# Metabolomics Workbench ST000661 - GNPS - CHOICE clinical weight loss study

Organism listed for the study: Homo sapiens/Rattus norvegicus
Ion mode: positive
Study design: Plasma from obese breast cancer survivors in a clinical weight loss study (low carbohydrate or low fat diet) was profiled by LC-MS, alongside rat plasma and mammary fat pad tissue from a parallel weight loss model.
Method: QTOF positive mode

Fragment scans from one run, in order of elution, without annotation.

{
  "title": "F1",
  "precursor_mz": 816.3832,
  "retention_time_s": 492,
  "ions": [[125.001,5],[184.074,100],[185.077,8],[797.695,3],[798.690,4],[813.128,5],[814.145,3]]
}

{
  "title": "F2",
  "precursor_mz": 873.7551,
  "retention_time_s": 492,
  "ions": [[184.074,20],[546.461,4],[573.489,2],[575.431,5],[575.505,7],[576.442,4],[576.508,13],[599.506,9],[600.496,5],[602.514,2],[648.633,3],[688.634,25],[810.686,4],[813.633,4],[815.700,100],[838.658,5],[841.676,2],[855.675,2],[855.718,3],[856.656,5],[873.766,41]]
}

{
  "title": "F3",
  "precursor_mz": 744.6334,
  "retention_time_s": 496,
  "ions": [[184.074,6],[262.257,5],[264.270,3],[339.300,3],[462.340,3],[488.367,5],[506.396,3],[603.534,100],[686.579,2],[709.606,9],[726.596,2],[726.635,6]]
}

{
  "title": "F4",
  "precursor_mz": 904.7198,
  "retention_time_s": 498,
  "ions": [[184.073,6],[311.267,5],[466.359,8],[489.355,6],[492.380,6],[506.389,9],[507.390,6],[532.408,8],[573.488,12],[574.491,24],[575.496,45],[576.502,5],[577.507,9],[587.471,9],[588.469,9],[589.482,26],[602.529,6],[603.531,8],[604.545,8],[605.475,8],[605.546,16],[607.486,6],[613.483,33],[614.492,10],[615.490,24],[631.488,10],[632.488,6],[710.544,25],[745.600,31],[769.625,10],[846.678,6],[851.709,40],[869.720,100],[879.663,40],[886.744,13],[887.727,9]]
}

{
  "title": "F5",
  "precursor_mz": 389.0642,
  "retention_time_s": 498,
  "ions": [[116.969,33],[134.979,5],[152.990,2],[195.037,100],[371.054,18],[389.063,5]]
}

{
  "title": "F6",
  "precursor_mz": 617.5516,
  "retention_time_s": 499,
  "ions": [[250.255,9],[251.258,7],[262.254,100],[263.257,82],[264.269,8],[265.273,5],[280.265,13],[281.267,12],[354.375,3],[355.377,4],[582.548,2],[587.596,6],[599.599,30],[615.636,3],[617.546,9]]
}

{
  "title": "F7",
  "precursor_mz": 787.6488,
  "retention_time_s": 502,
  "ions": [[135.117,1],[149.132,1],[151.113,1],[161.132,1],[165.163,1],[179.144,1],[184.073,18],[185.076,2],[239.238,1],[241.194,1],[265.252,2],[276.343,1],[277.218,8],[355.286,5],[381.302,8],[409.327,1],[491.368,1],[493.428,12],[505.390,13],[531.399,2],[533.417,3],[549.488,1],[559.438,1],[561.456,1],[577.520,5],[587.467,4],[589.486,1],[603.542,1],[615.502,16],[646.640,3],[769.647,1],[787.639,100]]
}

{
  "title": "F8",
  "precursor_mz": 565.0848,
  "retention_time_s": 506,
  "ions": [[116.967,4],[195.036,27],[268.951,4],[310.996,6],[329.008,14],[353.047,3],[369.890,2],[371.054,100],[565.083,7]]
}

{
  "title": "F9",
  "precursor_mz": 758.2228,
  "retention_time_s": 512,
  "ions": [[147.066,2],[207.032,2],[221.085,4],[265.021,1],[267.000,1],[281.052,21],[295.105,1],[299.062,1],[326.968,2],[341.019,11],[355.071,6],[369.122,1],[415.038,7],[429.089,10],[475.007,1],[503.110,16],[741.190,1],[758.225,100]]
}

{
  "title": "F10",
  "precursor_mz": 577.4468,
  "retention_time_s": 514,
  "ions": [[57.073,1],[95.086,1],[97.100,1],[167.106,1],[171.099,1],[275.202,2],[293.212,24],[575.637,1],[577.449,100]]
}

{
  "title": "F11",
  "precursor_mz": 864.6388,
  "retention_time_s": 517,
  "ions": [[217.019,9],[293.212,8],[320.332,3],[519.398,2],[521.461,6],[537.486,15],[537.501,2],[549.424,5],[564.449,6],[575.503,3],[577.437,6],[577.527,4],[591.461,27],[603.536,4],[605.480,18],[605.515,4],[607.564,3],[619.515,4],[631.500,3],[668.481,3],[670.572,3],[670.612,100],[684.671,4],[846.465,2],[846.641,2],[847.699,8],[848.657,3],[848.689,4]]
}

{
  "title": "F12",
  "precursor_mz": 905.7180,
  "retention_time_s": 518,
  "ions": [[277.217,9],[467.373,11],[468.379,10],[491.373,14],[492.378,17],[507.404,14],[508.407,16],[531.405,18],[532.409,25],[575.505,44],[576.508,81],[577.512,7],[578.516,6],[588.473,5],[589.484,17],[590.487,32],[596.474,5],[606.484,5],[607.487,8],[608.490,7],[613.484,28],[614.487,58],[616.504,5],[630.482,4],[631.485,11],[632.488,11],[711.556,5],[730.609,4],[746.602,4],[770.637,18],[788.651,6],[852.718,40],[870.729,100],[881.685,6],[887.753,5],[888.730,6]]
}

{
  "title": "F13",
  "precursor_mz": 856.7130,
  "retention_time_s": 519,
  "ions": [[184.073,8],[195.035,5],[217.020,4],[264.270,6],[275.203,3],[495.367,4],[531.413,2],[532.413,2],[547.473,3],[557.422,5],[559.435,9],[575.508,2],[579.528,2],[599.507,7],[601.521,2],[611.469,5],[613.485,3],[615.503,2],[639.513,2],[646.648,3],[658.650,21],[660.655,2],[661.539,3],[662.543,12],[662.587,2],[676.662,22],[694.665,2],[715.656,9],[773.548,2],[791.555,4],[821.673,3],[838.714,52],[839.654,3],[839.680,13],[853.998,3],[856.705,100]]
}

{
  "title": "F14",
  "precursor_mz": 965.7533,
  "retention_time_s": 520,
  "ions": [[59.065,8],[493.371,7],[494.411,11],[495.400,5],[505.412,12],[529.385,6],[551.503,17],[578.527,17],[603.525,10],[603.544,10],[604.531,12],[611.455,6],[629.481,7],[630.490,6],[658.513,6],[666.464,20],[683.522,16],[685.536,16],[799.646,14],[880.692,7],[896.748,7],[905.657,7],[905.682,19],[905.742,11],[907.701,100],[912.736,17],[929.746,6],[930.741,13],[930.768,14],[946.756,7],[947.753,40],[947.811,9],[948.754,7],[961.753,29],[962.675,6],[962.724,6]]
}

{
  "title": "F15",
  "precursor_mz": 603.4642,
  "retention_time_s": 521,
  "ions": [[67.059,1],[81.070,1],[99.081,1],[121.101,1],[135.117,1],[149.132,1],[237.219,1],[247.241,1],[265.253,2],[275.204,2],[291.197,1],[293.213,22],[601.529,1],[601.593,1],[601.638,1],[603.464,100]]
}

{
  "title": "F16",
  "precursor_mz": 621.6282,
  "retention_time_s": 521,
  "ions": [[95.090,1],[109.109,1],[121.103,1],[137.131,1],[250.254,1],[252.267,1],[253.278,1],[254.276,2],[262.253,1],[264.270,9],[265.273,23],[266.275,14],[267.277,3],[268.296,1],[269.303,1],[282.282,1],[283.283,6],[284.285,3],[285.288,2],[291.200,1],[293.211,1],[310.322,1],[339.294,1],[509.199,1],[591.620,2],[591.656,1],[603.475,1],[603.546,1],[603.623,15],[607.336,1],[619.608,1],[621.630,100]]
}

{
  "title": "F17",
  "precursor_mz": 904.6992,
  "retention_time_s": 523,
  "ions": [[277.216,3],[293.212,24],[294.215,19],[295.218,6],[467.373,7],[491.373,14],[507.406,4],[531.406,9],[575.504,50],[576.508,48],[577.511,52],[587.470,2],[589.481,10],[604.465,5],[605.477,26],[606.482,54],[607.486,59],[613.484,19],[629.478,28],[630.483,77],[631.486,100],[632.497,6],[633.499,8],[769.638,2],[787.636,2],[851.716,8],[869.722,37],[886.730,3],[887.727,30],[901.875,2]]
}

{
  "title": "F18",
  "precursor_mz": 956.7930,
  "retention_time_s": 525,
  "ions": [[277.217,1],[491.375,1],[531.405,1],[533.421,1],[559.435,1],[575.502,2],[578.526,1],[600.506,1],[601.518,4],[602.522,1],[603.529,2],[604.542,1],[613.485,1],[615.499,2],[627.535,5],[629.478,1],[631.493,2],[639.500,4],[641.511,4],[651.461,1],[655.497,1],[656.494,1],[657.507,1],[658.517,2],[659.516,3],[665.517,2],[674.508,1],[797.633,2],[821.664,2],[839.682,1],[903.744,6],[921.755,14],[933.711,10],[938.761,5],[939.765,2],[956.789,100]]
}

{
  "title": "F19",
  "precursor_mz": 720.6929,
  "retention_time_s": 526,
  "ions": [[263.238,4],[265.253,2],[407.316,5],[421.332,81],[423.348,81],[601.521,100],[615.539,5],[685.578,2],[703.586,13]]
}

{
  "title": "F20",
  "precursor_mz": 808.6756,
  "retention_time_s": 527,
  "ions": [[184.074,15],[339.289,5],[340.293,4],[490.396,8],[491.404,7],[492.413,12],[493.423,19],[495.442,13],[506.389,4],[507.367,4],[507.400,7],[509.388,7],[509.418,18],[510.405,6],[521.457,9],[525.420,7],[526.430,6],[535.437,15],[537.458,5],[549.490,9],[551.431,8],[552.443,16],[563.467,17],[565.481,4],[575.502,8],[577.517,14],[578.528,7],[591.495,19],[601.515,8],[602.520,49],[603.526,100],[605.546,6],[619.533,21],[625.515,4],[773.657,5],[791.675,18]]
}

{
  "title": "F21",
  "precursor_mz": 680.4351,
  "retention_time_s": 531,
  "ions": [[381.304,20],[383.330,30],[407.322,41],[575.500,37],[607.394,81],[607.582,100],[645.601,52]]
}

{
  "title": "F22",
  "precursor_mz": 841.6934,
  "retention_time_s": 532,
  "ions": [[151.112,2],[277.217,24],[351.255,2],[547.473,39],[559.437,3],[561.452,41],[585.453,2],[587.467,2],[613.483,73],[615.496,3],[841.693,100]]
}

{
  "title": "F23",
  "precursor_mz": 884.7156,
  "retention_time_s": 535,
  "ions": [[277.217,5],[293.211,1],[551.503,1],[573.487,11],[585.452,1],[587.468,13],[589.484,1],[599.509,1],[601.518,1],[605.478,2],[611.466,1],[613.483,16],[615.500,1],[627.463,1],[628.467,2],[867.707,31],[881.898,1],[884.708,100]]
}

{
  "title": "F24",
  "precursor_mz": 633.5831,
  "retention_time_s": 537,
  "ions": [[135.118,2],[252.269,9],[253.271,5],[264.269,100],[265.273,72],[275.202,4],[277.211,2],[282.280,15],[283.283,10],[293.212,36],[294.215,33],[295.219,18],[368.386,3],[369.393,3],[533.428,2],[603.629,9],[615.493,5],[615.628,35],[631.498,5],[631.566,2],[631.625,3],[633.580,44]]
}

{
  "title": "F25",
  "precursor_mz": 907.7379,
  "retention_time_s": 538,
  "ions": [[277.218,8],[278.220,4],[293.212,10],[294.215,12],[295.218,8],[467.374,15],[468.377,13],[493.389,26],[494.393,30],[507.404,12],[508.410,11],[533.421,17],[534.425,21],[577.520,49],[578.523,100],[579.528,28],[580.526,24],[589.485,17],[590.487,33],[605.478,6],[606.481,22],[607.484,45],[608.488,38],[615.497,25],[616.501,58],[631.493,6],[632.497,28],[633.503,60],[634.505,53],[713.570,6],[748.620,4],[772.650,5],[854.733,23],[872.743,78],[889.738,5],[890.744,26]]
}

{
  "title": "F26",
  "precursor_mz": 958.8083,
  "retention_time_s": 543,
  "ions": [[491.374,2],[493.387,1],[519.406,1],[521.420,1],[531.405,2],[533.424,1],[559.434,1],[561.456,1],[577.518,3],[601.520,1],[603.533,3],[604.539,2],[605.542,2],[613.482,3],[615.497,2],[629.482,1],[629.551,10],[630.481,2],[631.491,4],[631.558,2],[632.497,1],[633.504,1],[641.514,5],[643.530,3],[658.514,2],[659.516,3],[660.525,2],[661.529,3],[667.525,2],[801.660,1],[823.678,2],[905.765,4],[923.770,15],[940.779,2],[941.772,2],[958.806,100]]
}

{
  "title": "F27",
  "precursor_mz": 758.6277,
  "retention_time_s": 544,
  "ions": [[125.002,1],[149.131,1],[184.073,53],[266.254,2],[271.232,1],[295.248,3],[313.253,2],[313.268,2],[411.347,28],[423.346,4],[457.335,4],[461.364,3],[485.369,6],[491.421,1],[575.503,26],[653.556,6],[741.602,10],[756.188,3],[756.211,2],[758.623,100]]
}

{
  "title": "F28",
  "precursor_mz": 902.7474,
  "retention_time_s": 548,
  "ions": [[59.064,1],[275.202,2],[293.211,2],[337.275,1],[339.289,1],[349.236,1],[515.378,1],[575.503,13],[577.522,2],[585.472,1],[587.470,2],[592.542,1],[599.504,1],[601.516,3],[602.523,1],[603.468,2],[603.535,10],[604.543,1],[605.477,9],[605.546,2],[606.547,1],[611.468,3],[615.494,1],[617.505,1],[619.491,1],[619.524,1],[620.493,1],[629.479,13],[631.497,2],[632.494,1],[771.612,3],[843.704,1],[867.711,13],[885.723,5],[902.754,100]]
}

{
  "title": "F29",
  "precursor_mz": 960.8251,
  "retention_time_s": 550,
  "ions": [[305.251,1],[491.369,1],[519.403,2],[521.422,3],[533.421,1],[561.451,3],[577.518,2],[578.518,2],[579.523,2],[599.498,1],[601.521,3],[603.537,9],[604.544,2],[605.553,1],[613.480,3],[615.497,9],[617.524,1],[625.518,1],[631.493,1],[631.572,9],[641.530,2],[643.529,12],[645.548,3],[660.530,2],[661.534,3],[766.584,1],[801.662,9],[842.722,1],[897.796,1],[907.776,6],[925.788,21],[942.816,2],[943.753,4],[943.812,1],[957.761,1],[960.821,100]]
}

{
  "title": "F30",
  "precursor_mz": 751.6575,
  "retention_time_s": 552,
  "ions": [[59.064,7],[59.077,3],[110.102,1],[151.107,1],[155.162,1],[163.146,1],[165.161,1],[183.183,4],[184.180,1],[257.212,2],[264.231,2],[361.271,3],[362.282,4],[390.264,1],[439.380,5],[440.382,17],[441.385,17],[454.389,2],[465.374,1],[466.382,3],[491.390,3],[491.425,3],[492.409,21],[493.413,12],[495.416,2],[519.449,3],[520.447,18],[521.446,20],[523.461,5],[548.472,2],[548.487,2],[549.474,10],[577.523,2],[733.536,1],[733.725,4],[751.653,100]]
}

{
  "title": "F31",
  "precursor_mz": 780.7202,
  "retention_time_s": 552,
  "ions": [[184.073,4],[262.253,8],[264.270,3],[389.306,3],[467.429,2],[495.439,3],[500.482,7],[507.401,3],[521.456,4],[523.473,14],[549.487,12],[577.519,100],[721.482,5],[745.649,2],[762.740,2],[780.727,45]]
}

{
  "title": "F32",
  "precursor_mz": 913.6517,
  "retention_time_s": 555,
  "ions": [[195.037,3],[277.217,13],[278.220,6],[600.507,3],[601.520,17],[602.525,29],[613.484,27],[614.488,47],[615.501,25],[616.504,42],[878.733,2],[895.740,8],[896.745,100]]
}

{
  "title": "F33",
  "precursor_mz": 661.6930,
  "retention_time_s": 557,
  "ions": [[95.088,3],[97.104,2],[247.245,3],[252.270,8],[253.272,10],[264.269,100],[265.271,87],[282.278,16],[283.282,12],[292.301,11],[293.208,3],[293.293,3],[293.305,10],[294.217,3],[311.315,3],[368.385,2],[397.421,4],[631.655,12],[643.660,43],[659.470,2],[659.571,6],[659.602,3]]
}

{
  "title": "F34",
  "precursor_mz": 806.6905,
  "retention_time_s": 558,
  "ions": [[127.109,2],[135.118,3],[149.132,2],[155.143,2],[184.074,3],[245.227,2],[263.237,4],[265.253,2],[313.277,2],[319.257,2],[339.293,2],[463.376,21],[465.394,44],[467.410,4],[489.392,13],[491.410,19],[493.435,4],[495.441,21],[507.408,2],[517.427,8],[519.441,7],[521.452,2],[523.473,3],[524.503,2],[533.422,4],[545.458,6],[547.472,10],[549.491,18],[573.489,22],[575.503,48],[577.520,16],[601.517,27],[603.538,35],[788.748,4],[789.658,10],[806.683,100]]
}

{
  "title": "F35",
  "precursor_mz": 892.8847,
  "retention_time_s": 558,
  "ions": [[261.220,3],[262.225,2],[313.274,5],[339.290,4],[573.491,2],[574.490,5],[575.502,35],[576.508,3],[577.519,39],[578.521,10],[579.523,8],[592.500,2],[593.512,10],[595.518,2],[599.501,3],[600.508,7],[601.517,34],[603.533,10],[605.547,2],[617.505,2],[618.509,4],[619.528,17],[839.742,7],[856.754,2],[857.753,100],[875.769,23]]
}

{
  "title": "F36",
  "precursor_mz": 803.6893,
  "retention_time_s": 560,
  "ions": [[59.065,9],[184.074,8],[221.049,2],[473.332,6],[489.341,2],[503.395,2],[503.505,2],[505.422,3],[506.428,2],[519.403,1],[520.508,2],[521.505,3],[522.533,3],[523.499,2],[523.525,3],[529.384,1],[529.535,2],[530.392,3],[546.533,2],[547.409,2],[547.465,1],[575.506,3],[576.502,1],[578.534,2],[602.497,2],[602.518,2],[604.541,2],[725.612,2],[743.622,7],[784.763,2],[785.594,16],[785.683,2],[785.750,9],[786.622,3],[786.663,2],[803.685,100]]
}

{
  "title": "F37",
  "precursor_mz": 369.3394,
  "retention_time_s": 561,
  "ions": [[57.039,6],[57.077,10],[71.090,8],[71.099,2],[83.089,2],[85.103,7],[99.121,1],[116.968,4],[132.964,2],[157.000,3],[161.131,2],[175.144,4],[193.020,1],[369.341,100]]
}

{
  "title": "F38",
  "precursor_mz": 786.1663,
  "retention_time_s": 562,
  "ions": [[123.117,5],[137.129,5],[161.127,3],[184.075,21],[262.265,7],[263.239,10],[263.262,17],[264.267,23],[265.276,20],[439.374,9],[451.372,20],[453.374,13],[453.395,100],[453.430,13],[477.401,32],[491.407,90],[493.424,9],[501.493,5],[502.498,14],[505.411,5],[505.436,19],[519.438,14],[519.456,14],[533.447,19],[533.467,5],[547.471,60],[561.495,83],[575.504,20]]
}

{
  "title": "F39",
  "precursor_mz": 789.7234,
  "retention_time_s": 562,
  "ions": [[155.144,4],[229.180,2],[245.227,2],[261.221,2],[263.238,7],[264.241,4],[337.275,2],[489.394,12],[490.398,19],[490.853,2],[491.410,78],[492.413,87],[493.423,4],[494.428,7],[518.428,3],[519.440,3],[520.445,5],[572.475,5],[574.490,3],[599.503,41],[600.506,100],[601.519,7],[602.522,22],[754.642,7],[772.652,48],[787.182,5]]
}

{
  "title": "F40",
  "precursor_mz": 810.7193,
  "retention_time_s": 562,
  "ions": [[184.074,94],[339.287,5],[341.306,6],[491.410,12],[493.436,11],[513.391,14],[519.438,4],[523.476,6],[537.457,5],[551.505,28],[599.514,6],[605.553,65],[616.178,4],[621.485,12],[625.531,4],[751.521,6],[793.630,100],[808.047,5],[810.720,65]]
}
